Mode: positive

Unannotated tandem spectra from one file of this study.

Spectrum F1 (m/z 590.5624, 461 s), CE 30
<pre>
303.5020: 11
59.0610: 999
</pre>

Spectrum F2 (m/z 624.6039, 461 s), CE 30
<pre>
303.4888: 14
59.0610: 999
</pre>

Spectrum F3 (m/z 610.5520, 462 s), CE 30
<pre>
303.4923: 18
59.0611: 999
</pre>

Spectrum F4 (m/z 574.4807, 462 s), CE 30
<pre>
574.4802: 475
539.2697: 16
528.4742: 14
521.2608: 58
474.3911: 13
418.3654: 20
325.1915: 12
323.1440: 10
318.2632: 11
318.2401: 999
293.2237: 11
</pre>

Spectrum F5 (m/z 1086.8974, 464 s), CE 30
<pre>
663.4536: 310
607.3909: 103
551.3285: 106
495.2657: 256
439.2031: 134
424.4510: 999
383.1403: 112
327.0777: 71
256.2634: 60
</pre>

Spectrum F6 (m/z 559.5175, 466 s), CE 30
<pre>
559.5171: 352
500.4823: 70
262.2527: 14
60.0814: 29
60.0644: 62
60.0580: 18
59.0610: 999
</pre>

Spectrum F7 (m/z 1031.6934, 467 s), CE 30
<pre>
1031.6884: 999
901.2128: 491
866.1926: 566
684.1684: 488
511.6673: 504
455.7419: 443
423.9580: 485
362.9803: 480
332.2811: 469
303.9687: 515
275.9524: 552
188.9375: 532
183.1331: 472
173.0153: 550
</pre>

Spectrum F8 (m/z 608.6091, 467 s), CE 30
<pre>
303.4962: 18
59.0611: 999
</pre>

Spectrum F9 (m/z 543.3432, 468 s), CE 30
<pre>
303.4930: 30
59.0610: 999
</pre>

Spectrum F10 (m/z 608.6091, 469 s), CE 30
<pre>
59.0610: 999
</pre>

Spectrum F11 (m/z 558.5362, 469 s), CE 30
<pre>
59.0611: 999
</pre>

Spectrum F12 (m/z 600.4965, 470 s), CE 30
<pre>
600.4962: 466
318.2401: 999
303.5032: 12
303.4817: 11
79.5584: 11
66.7206: 14
</pre>

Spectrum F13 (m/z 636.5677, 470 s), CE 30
<pre>
303.4839: 11
59.0611: 999
</pre>

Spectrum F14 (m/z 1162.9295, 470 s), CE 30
<pre>
663.4539: 168
607.3912: 57
551.3286: 78
500.4825: 999
495.2659: 185
439.2032: 113
383.1405: 99
327.0779: 68
262.2529: 155
256.2634: 39
156.1749: 13
142.1591: 10
133.1013: 26
125.1176: 11
119.0857: 50
105.0703: 24
83.0861: 11
</pre>

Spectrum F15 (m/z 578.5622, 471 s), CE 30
<pre>
59.0611: 999
</pre>

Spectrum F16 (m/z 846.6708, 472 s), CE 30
<pre>
788.6164: 254
184.0733: 999
124.9999: 69
104.1073: 12
86.0970: 150
60.0815: 32
</pre>

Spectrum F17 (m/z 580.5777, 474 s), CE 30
<pre>
59.0611: 999
</pre>

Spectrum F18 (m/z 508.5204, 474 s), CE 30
<pre>
59.0611: 999
</pre>

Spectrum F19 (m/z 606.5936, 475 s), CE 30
<pre>
548.5408: 18
59.0611: 999
</pre>

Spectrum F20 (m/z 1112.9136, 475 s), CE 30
<pre>
663.4538: 511
607.3912: 166
551.3287: 182
495.2658: 462
450.4668: 999
439.2032: 247
383.1405: 209
327.0779: 133
268.2997: 201
256.2634: 12
212.2373: 102
200.2009: 29
183.1741: 17
111.1169: 12
109.1012: 11
97.1016: 25
95.0861: 19
85.1018: 17
83.0861: 36
81.0702: 12
</pre>

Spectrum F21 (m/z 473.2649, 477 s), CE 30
<pre>
59.0611: 999
</pre>

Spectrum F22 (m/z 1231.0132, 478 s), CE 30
<pre>
568.5665: 999
330.3371: 11
312.3260: 176
311.2942: 103
284.2948: 109
283.2632: 165
102.0920: 28
88.0763: 31
</pre>

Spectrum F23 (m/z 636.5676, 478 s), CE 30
<pre>
83.0608: 10
59.0610: 999
</pre>

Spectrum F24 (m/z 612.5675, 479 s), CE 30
<pre>
303.4994: 12
59.0610: 999
</pre>

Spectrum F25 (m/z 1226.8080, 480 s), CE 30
<pre>
1061.6320: 11
897.5895: 24
895.5725: 12
841.5286: 10
259.1693: 999
219.1744: 38
203.1067: 196
188.0832: 47
175.1118: 14
163.1116: 14
</pre>

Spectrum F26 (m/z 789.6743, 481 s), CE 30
<pre>
186.0774: 19
185.0767: 146
184.0732: 999
124.9999: 104
104.1073: 14
87.1003: 21
86.0970: 175
71.0736: 12
60.0814: 41
</pre>

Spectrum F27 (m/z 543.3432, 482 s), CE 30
<pre>
59.0611: 999
</pre>

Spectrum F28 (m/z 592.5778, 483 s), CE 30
<pre>
303.4964: 16
59.0610: 999
</pre>

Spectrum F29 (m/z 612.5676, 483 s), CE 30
<pre>
303.4821: 11
59.0610: 999
</pre>

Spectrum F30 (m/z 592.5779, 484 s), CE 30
<pre>
303.4863: 20
59.0610: 999
</pre>

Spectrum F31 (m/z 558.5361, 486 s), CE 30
<pre>
320.8591: 13
207.9608: 28
74.0970: 48
59.0610: 999
</pre>

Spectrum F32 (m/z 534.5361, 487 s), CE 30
<pre>
207.9598: 18
59.0610: 999
</pre>

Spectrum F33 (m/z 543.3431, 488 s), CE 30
<pre>
303.5026: 13
303.4806: 10
59.0610: 999
</pre>

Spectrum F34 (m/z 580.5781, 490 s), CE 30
<pre>
503.5016: 14
303.4922: 17
59.0610: 999
</pre>

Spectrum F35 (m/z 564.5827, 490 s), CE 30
<pre>
303.4922: 36
88.1124: 19
59.0610: 999
</pre>

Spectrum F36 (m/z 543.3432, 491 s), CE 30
<pre>
59.0610: 999
</pre>

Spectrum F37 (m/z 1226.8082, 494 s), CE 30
<pre>
1226.8114: 11
1097.6548: 12
1079.6464: 35
1041.5940: 13
1023.5835: 18
967.5225: 11
913.5847: 12
293.1748: 11
260.1720: 12
259.1693: 999
237.1120: 19
221.1170: 14
219.1745: 46
217.1587: 14
209.1174: 11
203.1067: 163
188.0833: 39
175.1119: 18
163.1121: 13
161.0963: 11
85.0290: 14
</pre>

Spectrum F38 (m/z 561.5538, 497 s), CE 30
<pre>
502.4978: 48
264.2685: 20
95.0859: 13
60.0815: 44
60.0644: 61
60.0580: 14
59.0611: 999
</pre>

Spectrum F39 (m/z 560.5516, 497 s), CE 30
<pre>
303.4941: 22
59.0611: 999
</pre>

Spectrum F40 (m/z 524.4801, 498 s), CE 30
<pre>
524.4800: 999
391.1674: 5
207.9644: 10
207.9554: 7
131.1171: 13
106.0351: 5
</pre>

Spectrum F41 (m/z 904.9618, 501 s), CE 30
<pre>
886.4167: 68
868.4065: 35
853.4781: 25
851.4646: 335
779.4612: 24
457.0110: 14
453.4861: 962
452.4827: 999
442.9949: 16
428.9787: 13
418.9597: 22
400.9484: 13
390.9278: 16
346.9016: 16
256.2634: 49
228.2321: 28
113.1183: 13
111.1171: 12
102.0920: 14
88.0763: 19
71.0862: 19
69.0706: 45
</pre>

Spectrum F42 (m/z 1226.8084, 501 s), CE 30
<pre>
1226.8088: 76
1163.7765: 212
1107.7141: 72
1051.6499: 21
1041.5969: 21
1007.5861: 25
985.5328: 23
903.5992: 36
899.6031: 43
843.5410: 20
265.1799: 73
259.1694: 999
237.1122: 23
219.1745: 308
219.1018: 31
217.1590: 23
203.1433: 23
203.1068: 153
191.1067: 26
188.0835: 35
163.1119: 53
161.0962: 21
</pre>

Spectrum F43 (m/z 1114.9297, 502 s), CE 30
<pre>
663.4545: 304
607.3918: 93
551.3293: 105
495.2663: 251
452.4829: 999
439.2037: 133
383.1409: 118
327.0781: 71
256.2637: 54
228.2323: 12
</pre>

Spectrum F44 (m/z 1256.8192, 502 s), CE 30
<pre>
1256.8304: 20
1063.6497: 13
1007.5883: 26
899.6027: 15
897.5874: 13
415.1748: 13
259.1692: 999
219.1743: 110
217.1588: 27
203.1424: 11
203.1066: 170
188.0832: 45
175.1118: 12
163.1119: 29
161.0962: 25
107.0495: 11
</pre>

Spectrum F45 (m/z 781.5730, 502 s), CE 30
<pre>
59.0611: 999
</pre>

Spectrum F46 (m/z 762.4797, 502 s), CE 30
<pre>
745.4535: 74
595.3481: 21
569.2962: 17
555.3142: 20
537.2705: 24
349.2592: 30
293.1964: 18
253.1287: 15
237.1339: 18
197.0663: 17
184.0735: 130
181.0712: 16
174.9727: 18
156.9985: 18
133.0650: 59
119.0858: 999
111.0444: 27
100.1126: 16
95.0497: 19
91.0549: 41
86.0970: 17
69.0342: 14
</pre>

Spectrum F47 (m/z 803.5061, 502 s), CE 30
<pre>
803.5046: 11
184.0733: 77
119.0857: 12
86.0970: 13
59.0611: 999
</pre>

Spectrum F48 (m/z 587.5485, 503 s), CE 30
<pre>
587.5483: 999
146.8833: 11
59.0610: 20
</pre>

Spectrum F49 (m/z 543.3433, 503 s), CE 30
<pre>
59.0611: 999
</pre>

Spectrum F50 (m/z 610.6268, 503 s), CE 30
<pre>
566.5698: 134
565.5662: 769
327.3366: 138
311.3132: 73
310.3099: 962
309.3259: 255
299.3054: 149
283.2816: 70
282.2789: 999
281.2948: 224
83.0860: 13
61.0767: 20
59.0610: 72
57.0705: 11
</pre>

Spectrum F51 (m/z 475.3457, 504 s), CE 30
<pre>
475.3448: 999
355.1418: 179
339.1471: 178
323.1519: 110
301.0951: 68
299.0792: 68
283.0844: 292
267.0894: 254
261.0275: 90
252.9497: 117
250.9701: 52
245.0328: 79
243.0169: 77
236.9546: 71
234.9752: 96
234.9393: 43
227.0218: 84
218.9805: 56
216.9648: 79
211.0272: 52
200.9699: 68
57.0705: 265
</pre>

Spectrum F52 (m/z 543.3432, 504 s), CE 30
<pre>
303.4944: 17
59.0611: 999
</pre>

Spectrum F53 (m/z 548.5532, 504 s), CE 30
<pre>
530.5292: 12
503.5016: 72
281.2465: 13
268.2993: 60
265.2720: 26
264.2684: 18
253.2523: 87
225.2211: 11
123.1168: 12
112.8486: 10
109.1015: 30
97.1017: 20
95.0860: 43
83.0860: 17
81.0704: 38
71.0862: 22
71.0498: 14
69.0705: 29
67.0547: 17
59.0610: 999
57.0706: 15
55.0549: 16
</pre>

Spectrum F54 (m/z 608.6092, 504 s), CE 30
<pre>
303.4894: 23
59.0610: 999
</pre>

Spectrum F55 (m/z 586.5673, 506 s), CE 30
<pre>
302.2457: 27
59.0611: 999
</pre>

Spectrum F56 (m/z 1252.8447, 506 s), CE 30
<pre>
1252.8555: 999
1184.0306: 49
1030.5409: 46
703.1327: 45
692.1635: 46
650.6198: 47
395.8680: 40
296.9629: 39
284.9037: 41
259.1693: 258
203.1071: 69
197.7784: 40
175.7842: 40
</pre>

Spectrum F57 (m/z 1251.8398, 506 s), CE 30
<pre>
1251.8463: 999
620.9664: 169
606.8585: 168
525.6531: 146
368.8857: 131
351.3300: 146
345.2351: 120
130.9773: 139
126.9430: 117
120.0381: 132
118.9341: 126
111.8439: 120
</pre>

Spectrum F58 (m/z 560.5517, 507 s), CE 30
<pre>
303.4819: 13
59.0611: 999
</pre>

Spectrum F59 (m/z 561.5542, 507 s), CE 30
<pre>
502.4985: 38
264.2690: 14
60.0815: 31
60.0644: 57
60.0582: 15
59.0611: 999
</pre>

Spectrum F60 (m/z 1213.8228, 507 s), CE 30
<pre>
1009.5920: 15
899.5941: 13
528.3038: 13
472.2423: 14
416.1789: 15
415.1753: 15
261.1755: 159
260.1725: 682
259.1693: 999
220.1775: 33
219.1744: 57
217.1586: 20
205.1124: 19
204.1101: 82
203.1067: 174
189.0863: 20
188.0833: 51
175.1119: 13
164.1150: 14
163.1118: 42
161.0961: 28
107.0494: 26
</pre>

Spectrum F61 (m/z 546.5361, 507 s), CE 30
<pre>
546.5415: 999
523.1856: 269
511.2393: 380
502.4973: 784
493.2285: 632
436.8591: 271
399.1837: 253
380.9377: 274
376.9896: 261
264.2679: 488
252.2702: 338
203.1381: 248
197.2440: 217
186.1101: 232
165.1099: 257
95.0862: 335
89.9694: 292
85.0245: 270
81.0705: 393
69.0706: 294
59.0611: 617
53.0047: 281
</pre>

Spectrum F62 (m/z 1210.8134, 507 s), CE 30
<pre>
1007.5881: 21
899.6022: 13
897.5864: 14
527.3002: 14
471.2374: 12
415.1746: 21
259.1690: 999
219.1742: 52
217.1586: 21
203.1065: 157
188.0830: 39
175.1116: 11
163.1116: 33
161.0960: 21
107.0494: 17
</pre>

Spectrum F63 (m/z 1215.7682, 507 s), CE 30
<pre>
1215.7679: 999
1159.7012: 8
994.6122: 8
937.5799: 47
921.5853: 8
733.4291: 16
703.4182: 20
631.3965: 15
427.2457: 13
369.2036: 23
303.9330: 11
301.1774: 12
261.1754: 6
260.1727: 19
259.1693: 27
219.1743: 93
203.1430: 10
203.1069: 9
135.0891: 8
135.0826: 45
</pre>
